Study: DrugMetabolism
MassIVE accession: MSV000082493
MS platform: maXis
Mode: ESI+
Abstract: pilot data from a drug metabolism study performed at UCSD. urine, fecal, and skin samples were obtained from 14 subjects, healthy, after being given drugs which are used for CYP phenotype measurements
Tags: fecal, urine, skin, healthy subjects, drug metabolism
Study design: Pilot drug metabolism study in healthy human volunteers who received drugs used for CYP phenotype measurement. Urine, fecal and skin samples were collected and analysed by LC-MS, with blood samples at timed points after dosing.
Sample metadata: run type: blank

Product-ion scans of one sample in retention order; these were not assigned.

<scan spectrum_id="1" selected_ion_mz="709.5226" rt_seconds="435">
<mzs>81.0271 87.0418 108.0824 115.0713 117.0873 137.1057 157.1232 166.1269 175.1306 195.1434 195.8009 204.1526 215.1494 224.1731 233.1797 292.3066 302.2055 365.1372 366.1420 707.4855 707.5710 707.6673</mzs>
<intensities>8 9 25 13 11 9 7 14 20 14 7 10 13 7 16 8 8 100 13 9 13 7</intensities>
</scan>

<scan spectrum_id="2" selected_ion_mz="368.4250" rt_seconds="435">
<mzs>101.0659 144.1042 147.0107 199.1506 225.2198 235.0041 243.0928 253.0112 325.1526 328.2373 335.9978 349.1825 365.1252 366.0930 366.1412 366.3691 368.4276</mzs>
<intensities>5 4 3 3 3 3 4 4 3 4 4 4 5 4 45 5 100</intensities>
</scan>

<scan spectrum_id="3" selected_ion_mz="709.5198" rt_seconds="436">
<mzs>99.0745 117.0894 137.1035 157.1241 175.1315 176.1394 176.7917 186.1167 195.1514 195.8050 215.1466 224.1693 233.1780 234.8322 244.1690 331.2270 365.1345 366.1356 444.8475 563.3662 707.5617 707.5963</mzs>
<intensities>8 23 10 12 19 8 8 8 6 11 7 9 10 9 7 8 100 8 6 11 10 13</intensities>
</scan>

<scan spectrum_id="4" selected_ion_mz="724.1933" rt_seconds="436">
<mzs>87.0393 99.0750 159.1380 193.1065 195.1489 215.1458 232.8136 233.1759 282.2150 328.1796 344.9068 495.2604 505.3510 551.3314 552.3442 607.3822 608.3951 609.1409 663.4561 664.4660 665.4626 686.4344</mzs>
<intensities>35 30 24 22 37 25 27 25 24 34 23 27 29 37 26 47 67 23 100 59 33 30</intensities>
</scan>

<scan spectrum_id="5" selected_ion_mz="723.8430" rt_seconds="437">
<mzs>99.0758 115.0746 117.0904 186.1184 232.1125 233.1760 267.1750 350.2581 382.2721 387.9557 439.1987 467.3053 495.2755 551.3243 607.3914 663.4531 664.4552 665.4749 686.4414 721.3041 721.4946 723.8417</mzs>
<intensities>25 15 19 18 21 32 17 15 14 17 12 13 17 23 23 100 42 12 12 12 19 26</intensities>
</scan>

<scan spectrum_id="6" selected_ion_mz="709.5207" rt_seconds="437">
<mzs>101.0938 108.0849 117.0824 137.1039 157.1006 166.1265 177.1173 186.1236 194.1066 195.1466 214.1365 233.1726 264.1763 365.1357 366.1398 367.1394 398.2817 447.2938 563.3721 621.4500 706.1465 707.5764</mzs>
<intensities>9 14 11 22 8 9 10 14 9 12 13 15 7 100 26 9 7 9 9 7 7 10</intensities>
</scan>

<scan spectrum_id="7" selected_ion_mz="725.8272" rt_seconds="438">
<mzs>99.0758 101.0858 117.0884 157.0993 175.1292 233.1728 262.1930 319.1788 325.2039 409.2730 467.3060 551.3281 552.3537 607.3884 621.4214 663.4540 664.4551 665.4456 679.4590 685.4382 724.1796 725.8290</mzs>
<intensities>8 9 11 8 12 16 11 8 7 11 13 15 9 14 7 32 32 8 8 12 13 100</intensities>
</scan>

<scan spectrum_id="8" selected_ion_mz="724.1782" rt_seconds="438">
<mzs>99.0770 115.0758 117.0858 157.1192 166.1258 174.0752 175.1294 176.9117 195.1111 395.3477 495.2625 551.3390 552.3363 560.8519 607.3903 608.3835 642.3004 663.4549 664.4559 680.4620 685.4307 724.1830</mzs>
<intensities>35 11 15 13 11 12 36 11 15 12 27 13 12 11 24 26 11 100 54 11 23 12</intensities>
</scan>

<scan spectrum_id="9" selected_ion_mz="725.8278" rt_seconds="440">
<mzs>108.0802 117.0879 118.0977 175.1317 186.1241 195.8080 233.1752 247.8332 271.1492 305.8788 384.1398 409.2588 467.3144 495.2687 496.3218 563.3745 607.3994 663.4584 677.3886 679.4478 724.1757 725.8273</mzs>
<intensities>5 12 5 10 9 5 6 5 5 6 6 8 6 5 8 5 9 16 6 5 10 100</intensities>
</scan>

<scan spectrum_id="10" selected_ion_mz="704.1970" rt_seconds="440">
<mzs>87.0391 99.0785 101.0886 108.0847 115.0733 117.0857 137.1043 157.1216 175.1338 193.0851 203.1161 233.1760 292.2301 292.2955 365.1393 366.1479 368.9208 408.3013 483.3723 484.3831 551.3333 702.4009</mzs>
<intensities>19 6 12 15 11 35 13 19 49 10 6 23 6 9 100 8 8 6 11 7 10 10</intensities>
</scan>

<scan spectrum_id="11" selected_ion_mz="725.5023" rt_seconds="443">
<mzs>87.0393 101.0924 138.1073 166.1169 174.0713 175.1253 186.1218 189.0250 195.1455 267.1762 291.2216 305.8766 409.2677 410.2760 439.2224 495.2732 496.8300 663.4418 663.5185 685.4362 686.4343 725.4952</mzs>
<intensities>9 8 6 5 5 5 5 6 9 5 5 9 6 7 8 11 7 12 5 5 8 100</intensities>
</scan>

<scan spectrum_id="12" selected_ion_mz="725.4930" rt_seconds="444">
<mzs>99.0750 108.0814 117.0830 149.0500 204.1537 233.1751 252.8170 305.8606 327.0793 328.9709 365.1626 439.2057 505.3568 542.1034 565.5679 607.3909 630.4310 632.4338 663.4495 683.4947 685.4299 725.4987</mzs>
<intensities>16 10 11 11 11 23 11 19 16 13 11 22 14 11 11 17 10 12 16 17 20 100</intensities>
</scan>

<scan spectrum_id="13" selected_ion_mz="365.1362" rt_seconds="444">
<mzs>111.0892 149.0237 161.9803 168.0580 189.0052 240.0526 243.1003 261.0749 261.1301 279.0692 287.0855 288.0778 322.1473 350.1476 363.1163 363.2144 365.1375</mzs>
<intensities>3 5 2 3 2 2 3 2 1 2 2 2 3 2 2 2 100</intensities>
</scan>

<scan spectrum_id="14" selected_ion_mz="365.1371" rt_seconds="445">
<mzs>105.0261 124.0808 182.9983 195.0892 199.0588 204.0853 215.1045 232.9928 239.1004 249.1376 300.0389 318.0570 322.9993 349.2780 352.1927 363.2027 363.3114 365.1370</mzs>
<intensities>1 2 1 1 2 2 2 2 2 2 1 1 2 1 1 2 2 100</intensities>
</scan>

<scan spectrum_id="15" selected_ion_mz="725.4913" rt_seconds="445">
<mzs>89.0515 99.0767 115.0703 153.0909 204.1531 224.1644 305.8654 337.1046 339.1234 345.2220 346.9091 365.1397 389.2454 521.8123 524.3408 583.8911 671.4744 679.4608 686.4311 686.4672 723.8380 725.4920</mzs>
<intensities>4 6 6 4 9 5 4 7 5 5 5 5 4 6 6 6 5 4 5 4 4 100</intensities>
</scan>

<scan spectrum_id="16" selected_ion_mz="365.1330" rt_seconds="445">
<mzs>83.0783 137.0493 149.0231 150.0211 162.9868 172.0341 194.9981 196.9838 197.9907 202.9684 218.8465 237.1060 277.0972 291.9658 310.1851 343.1720 363.2480 365.1380</mzs>
<intensities>2 3 2 2 2 1 1 2 2 1 2 2 2 2 1 2 2 100</intensities>
</scan>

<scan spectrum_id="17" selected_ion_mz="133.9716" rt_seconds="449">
<mzs>96.9344 100.9458 115.9601 118.9637 121.9634 123.9613</mzs>
<intensities>6 5 9 8 12 100</intensities>
</scan>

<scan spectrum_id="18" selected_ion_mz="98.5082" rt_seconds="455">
<mzs>85.9976 86.9989 90.9441 95.0070 96.0046</mzs>
<intensities>8 100 20 5 37</intensities>
</scan>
